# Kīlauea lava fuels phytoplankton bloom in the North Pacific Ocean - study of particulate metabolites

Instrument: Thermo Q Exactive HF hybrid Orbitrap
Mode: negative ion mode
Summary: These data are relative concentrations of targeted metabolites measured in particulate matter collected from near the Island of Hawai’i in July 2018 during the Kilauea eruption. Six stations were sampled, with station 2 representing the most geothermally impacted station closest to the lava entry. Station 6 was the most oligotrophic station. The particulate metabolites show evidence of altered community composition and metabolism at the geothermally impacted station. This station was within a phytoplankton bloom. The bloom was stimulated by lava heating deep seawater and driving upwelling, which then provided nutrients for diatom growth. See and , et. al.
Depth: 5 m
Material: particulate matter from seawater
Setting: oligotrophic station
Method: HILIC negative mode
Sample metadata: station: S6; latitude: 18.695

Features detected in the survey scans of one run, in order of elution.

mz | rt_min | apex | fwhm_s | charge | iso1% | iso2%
218.9697 | 13.39 | 5.7e4 | 7 | - | - | -
214.8327 | 13.39 | 4.7e4 | 5 | - | - | -
60.9667 | 13.41 | 1.5e5 | 6 | - | - | -
256.2365 | 13.41 | 9.9e4 | 59 | - | - | -
228.0700 | 13.41 | 8.4e4 | 18 | - | - | -
264.9432 | 13.42 | 9.3e4 | 59 | - | - | -
103.9884 | 13.42 | 9.1e4 | 79 | - | - | -
151.9504 | 13.42 | 7.5e4 | 19 | - | - | -
111.0189 | 13.42 | 6.0e4 | 8 | - | - | -
213.0736 | 13.44 | 2.0e5 | 14 | - | - | -
208.9496 | 13.44 | 1.0e5 | 103 | - | - | -
91.0290 | 13.45 | 1.0e5 | 6 | - | - | -
157.9972 | 13.45 | 5.5e4 | 8 | - | - | -
207.9531 | 13.48 | 1.2e5 | 12 | - | - | -
61.0275 | 13.50 | 8.5e4 | 7 | - | - | -
190.9183 | 13.50 | 6.2e4 | 26 | - | - | -
212.8345 | 13.50 | 4.6e4 | 6 | - | - | -
130.9826 | 13.51 | 7.0e4 | 4 | - | - | -
168.9245 | 13.51 | 5.8e4 | 16 | - | - | -
228.0701 | 13.53 | 6.7e4 | 4 | - | - | -
212.8725 | 13.53 | 5.4e4 | 19 | - | - | -
214.0796 | 13.55 | 2.4e5 | 29 | - | - | -
78.9579 | 13.55 | 6.0e4 | 12 | - | - | -
143.1069 | 13.58 | 1.7e5 | 63 | - | - | -
133.0173 | 13.58 | 1.0e5 | 48 | - | - | -
98.0237 | 13.58 | 8.2e4 | 8 | - | - | -
283.6374 | 13.58 | 8.1e4 | 152 | - | - | -
283.6296 | 13.58 | 7.2e4 | 156 | - | - | -
108.9364 | 13.59 | 2.5e5 | 49 | - | - | -
160.9785 | 13.59 | 1.5e5 | 80 | - | - | -
101.0597 | 13.59 | 1.2e5 | 92 | - | - | -
199.1699 | 13.59 | 7.2e4 | 9 | - | - | -
250.9225 | 13.59 | 6.2e4 | 6 | - | - | -
223.7979 | 13.59 | 6.0e4 | 14 | - | - | -
221.8005 | 13.59 | 4.5e4 | 6 | - | - | -
226.0542 | 13.61 | 3.0e5 | 190 | - | - | -
284.2681 | 13.61 | 8.0e4 | 9 | - | - | -
84.0079 | 13.62 | 6.8e4 | 11 | - | - | -
258.9110 | 13.62 | 4.2e4 | 7 | - | - | -
60.9571 | 13.64 | 1.4e5 | 6 | - | - | -
191.9752 | 13.65 | 1.7e5 | 61 | - | - | -
263.9123 | 13.65 | 7.5e4 | 14 | - | - | -
103.0390 | 13.65 | 5.6e4 | 17 | - | - | -
91.0209 | 13.67 | 1.4e5 | 87 | - | - | -
192.9719 | 13.68 | 1.7e5 | 88 | - | - | -
172.9762 | 13.68 | 6.4e4 | 6 | - | - | -
312.8974 | 13.72 | 4.7e4 | 11 | - | - | -
61.0168 | 13.73 | 1.5e5 | 13 | - | - | -
218.9699 | 13.73 | 4.9e4 | 5 | - | - | -
318.8868 | 13.75 | 7.3e4 | 6 | - | - | -
348.9131 | 13.75 | 5.7e4 | 17 | - | - | -
141.0006 | 13.78 | 1.5e5 | 70 | - | - | -
234.9471 | 13.78 | 4.7e4 | 7 | - | - | -
60.9739 | 13.79 | 1.1e5 | 39 | - | - | -
135.9817 | 13.79 | 5.0e4 | 11 | - | - | -
134.8937 | 13.81 | 2.3e5 | 5 | - | - | -
176.9562 | 13.81 | 1.1e5 | 63 | - | - | -
115.0026 | 13.81 | 9.7e4 | 6 | - | - | -
181.0137 | 13.81 | 7.4e4 | 8 | - | - | -
111.0189 | 13.81 | 6.9e4 | 13 | - | - | -
320.8856 | 13.81 | 6.7e4 | 7 | - | - | -
233.1544 | 13.81 | 5.0e4 | 10 | - | - | -
155.9996 | 13.82 | 1.8e5 | 160 | - | - | -
140.9184 | 13.82 | 9.3e4 | 11 | - | - | -
228.0701 | 13.82 | 9.2e4 | 16 | - | - | -
157.0115 | 13.82 | 8.0e4 | 20 | - | - | -
84.0079 | 13.82 | 7.9e4 | 10 | - | - | -
103.0026 | 13.84 | 1.7e5 | 7 | - | - | -
60.9668 | 13.84 | 1.4e5 | 22 | - | - | -
227.7170 | 13.84 | 1.2e5 | 48 | - | - | -
170.9962 | 13.84 | 4.5e4 | 6 | - | - | -
60.8695 | 13.87 | 3.0e5 | 16 | - | - | -
107.0352 | 13.87 | 2.6e5 | 7 | - | - | -
109.0397 | 13.87 | 2.0e5 | 11 | - | - | -
145.0511 | 13.87 | 1.6e5 | 10 | - | - | -
127.8963 | 13.89 | 1.7e5 | 18 | - | - | -
194.9054 | 13.89 | 1.2e5 | 6 | - | - | -
61.0091 | 13.89 | 8.1e4 | 18 | - | - | -
223.7978 | 13.89 | 6.8e4 | 13 | - | - | -
350.8676 | 13.90 | 1.9e5 | 10 | - | - | -
61.0270 | 13.90 | 1.7e5 | 20 | - | - | -
227.7136 | 13.90 | 1.1e5 | 23 | - | - | -
270.0659 | 13.90 | 7.8e4 | 19 | - | - | -
218.9699 | 13.92 | 5.9e4 | 12 | - | - | -
148.1123 | 13.93 | 5.4e4 | 6 | - | - | -
157.1226 | 13.95 | 2.0e5 | 142 | - | - | -
60.9782 | 13.95 | 1.1e5 | 26 | - | - | -
222.9299 | 13.95 | 1.0e5 | 43 | - | - | -
214.0808 | 13.96 | 2.2e5 | 29 | - | - | -
213.0736 | 13.96 | 2.0e5 | 7 | - | - | -
129.0911 | 13.96 | 8.4e4 | 36 | - | - | -
140.9646 | 13.96 | 7.8e4 | 30 | - | - | -
63.9995 | 13.99 | 7.5e4 | 13 | - | - | -
98.0236 | 13.99 | 7.3e4 | 6 | - | - | -
61.0033 | 14.01 | 1.3e5 | 27 | - | - | -
60.9669 | 14.01 | 1.1e5 | 11 | - | - | -
198.9675 | 14.02 | 8.7e4 | 13 | - | - | -
89.0232 | 14.04 | 6.7e4 | 31 | - | - | -
174.9405 | 14.05 | 1.5e5 | 36 | - | - | -
212.8345 | 14.05 | 8.4e4 | 10 | - | - | -
199.1699 | 14.05 | 5.9e4 | 15 | - | - | -
264.9432 | 14.09 | 8.5e4 | 22 | - | - | -
214.0802 | 14.10 | 2.0e5 | 21 | - | - | -
103.9884 | 14.12 | 1.1e5 | 23 | - | - | -
289.0333 | 14.13 | 7.5e4 | 9 | - | - | -
118.0401 | 14.13 | 7.1e4 | 7 | - | - | -
206.9522 | 14.15 | 3.1e5 | 107 | - | - | -
157.0116 | 14.15 | 4.9e4 | 6 | - | - | -
164.9388 | 14.16 | 7.8e4 | 27 | - | - | -
170.9962 | 14.16 | 6.3e4 | 10 | - | - | -
118.9652 | 14.18 | 1.3e5 | 59 | - | - | -
112.9846 | 14.18 | 7.2e4 | 14 | - | - | -
130.9827 | 14.19 | 8.7e4 | 24 | - | - | -
103.9979 | 14.19 | 8.0e4 | 4 | - | - | -
256.2365 | 14.21 | 7.6e4 | 19 | - | - | -
250.9630 | 14.24 | 5.8e4 | 6 | - | - | -
263.9122 | 14.24 | 5.7e4 | 6 | - | - | -
103.0390 | 14.25 | 6.7e4 | 12 | - | - | -
149.9618 | 14.29 | 1.2e5 | 74 | - | - | -
61.0097 | 14.29 | 9.9e4 | 20 | - | - | -
138.0187 | 14.29 | 7.9e4 | 41 | - | - | -
223.7979 | 14.29 | 6.4e4 | 8 | - | - | -
148.1123 | 14.30 | 5.8e4 | 6 | - | - | -
223.0458 | 14.32 | 2.5e5 | 7 | - | - | -
61.0103 | 14.32 | 8.8e4 | 12 | - | - | -
212.8345 | 14.33 | 9.9e4 | 10 | - | - | -
141.0006 | 14.35 | 1.3e5 | 7 | - | - | -
367.0364 | 14.38 | 2.1e5 | 8 | - | - | -
435.8015 | 14.73 | 3.1e5 | 9 | - | - | -
195.6296 | 14.74 | 3.1e5 | 6 | - | - | -
60.9570 | 14.76 | 2.4e5 | 5 | - | - | -
254.8708 | 14.79 | 3.0e5 | 23 | - | - | -
331.8414 | 14.80 | 2.6e5 | 9 | - | - | -
197.9223 | 14.84 | 2.4e5 | 6 | - | - | -
316.8714 | 14.88 | 2.7e5 | 11 | - | - | -
227.7203 | 14.93 | 2.5e5 | 19 | - | - | -
205.1595 | 14.95 | 2.9e5 | 22 | - | - | -
194.2280 | 14.95 | 1.7e5 | 6 | - | - | -
180.9120 | 14.96 | 2.7e5 | 24 | - | - | -
278.8803 | 15.02 | 2.1e5 | 6 | - | - | -
96.9095 | 15.02 | 1.9e5 | 6 | - | - | -
61.0169 | 15.05 | 2.5e5 | 6 | - | - | -
61.0270 | 15.05 | 2.0e5 | 31 | - | - | -
97.0297 | 15.07 | 2.6e5 | 10 | - | - | -
60.9666 | 15.07 | 1.9e5 | 7 | - | - | -
95.9751 | 15.08 | 2.1e5 | 13 | - | - | -
259.8397 | 15.08 | 1.8e5 | 12 | - | - | -
443.7895 | 15.08 | 1.5e5 | 18 | - | - | -
272.8547 | 15.10 | 2.7e5 | 20 | - | - | -
115.0754 | 15.10 | 2.7e5 | 33 | - | - | -
352.8118 | 15.10 | 2.1e5 | 15 | - | - | -
450.7791 | 15.10 | 2.0e5 | 7 | - | - | -
256.8772 | 15.12 | 3.1e5 | 23 | - | - | -
60.9567 | 15.12 | 2.1e5 | 51 | - | - | -
60.9475 | 15.13 | 1.7e5 | 7 | - | - | -
121.0434 | 15.13 | 1.3e5 | 20 | - | - | -
116.9334 | 15.15 | 2.0e5 | 45 | - | - | -
127.8962 | 15.15 | 1.6e5 | 24 | - | - | -
166.9317 | 15.15 | 1.6e5 | 5 | - | - | -
210.0592 | 15.16 | 2.6e5 | 30 | - | - | -
170.8831 | 15.16 | 2.3e5 | 19 | - | - | -
234.8702 | 15.16 | 1.9e5 | 16 | - | - | -
154.9128 | 15.16 | 1.3e5 | 14 | - | - | -
258.8744 | 15.18 | 1.5e5 | 12 | - | - | -
393.8068 | 15.18 | 1.4e5 | 6 | - | - | -
237.1245 | 15.18 | 1.3e5 | 33 | - | - | -
238.8797 | 15.18 | 1.3e5 | 7 | - | - | -
533.7693 | 15.19 | 1.4e5 | 6 | - | - | -
97.9649 | 15.21 | 1.1e5 | 7 | - | - | -
274.8880 | 15.21 | 7.9e4 | 9 | - | - | -
435.8017 | 15.22 | 2.2e5 | 23 | - | - | -
442.7906 | 15.22 | 1.5e5 | 19 | - | - | -
191.0194 | 15.22 | 1.2e5 | 27 | - | - | -
563.7273 | 15.22 | 1.1e5 | 15 | - | - | -
165.9350 | 15.22 | 1.0e5 | 7 | - | - | -
210.9079 | 15.24 | 3.0e5 | 77 | - | - | -
116.9274 | 15.25 | 2.3e5 | 8 | - | - | -
97.0090 | 15.25 | 1.1e5 | 7 | - | - | -
446.7854 | 15.25 | 1.0e5 | 26 | - | - | -
257.8775 | 15.25 | 9.4e4 | 17 | - | - | -
325.8495 | 15.27 | 1.9e5 | 33 | - | - | -
60.9665 | 15.27 | 1.4e5 | 8 | - | - | -
503.7579 | 15.27 | 1.2e5 | 13 | - | - | -
555.7376 | 15.27 | 8.5e4 | 11 | - | - | -
61.0359 | 15.29 | 1.7e5 | 15 | - | - | -
108.9363 | 15.29 | 1.6e5 | 16 | - | - | -
564.7253 | 15.29 | 1.0e5 | 13 | - | - | -
60.9474 | 15.30 | 2.1e5 | 9 | - | - | -
214.0790 | 15.30 | 2.0e5 | 7 | - | - | -
562.7287 | 15.30 | 1.5e5 | 9 | - | - | -
386.8172 | 15.30 | 1.2e5 | 18 | - | - | -
199.1699 | 15.30 | 8.3e4 | 15 | - | - | -
212.8962 | 15.30 | 7.6e4 | 8 | - | - | -
394.8054 | 15.32 | 1.3e5 | 10 | - | - | -
128.0343 | 15.32 | 9.3e4 | 9 | - | - | -
61.0169 | 15.33 | 2.7e5 | 9 | - | - | -
338.8313 | 15.33 | 1.1e5 | 34 | - | - | -
156.9260 | 15.33 | 9.1e4 | 23 | - | - | -
132.0557 | 15.35 | 2.7e5 | 5 | - | - | -
393.8069 | 15.35 | 1.6e5 | 18 | - | - | -
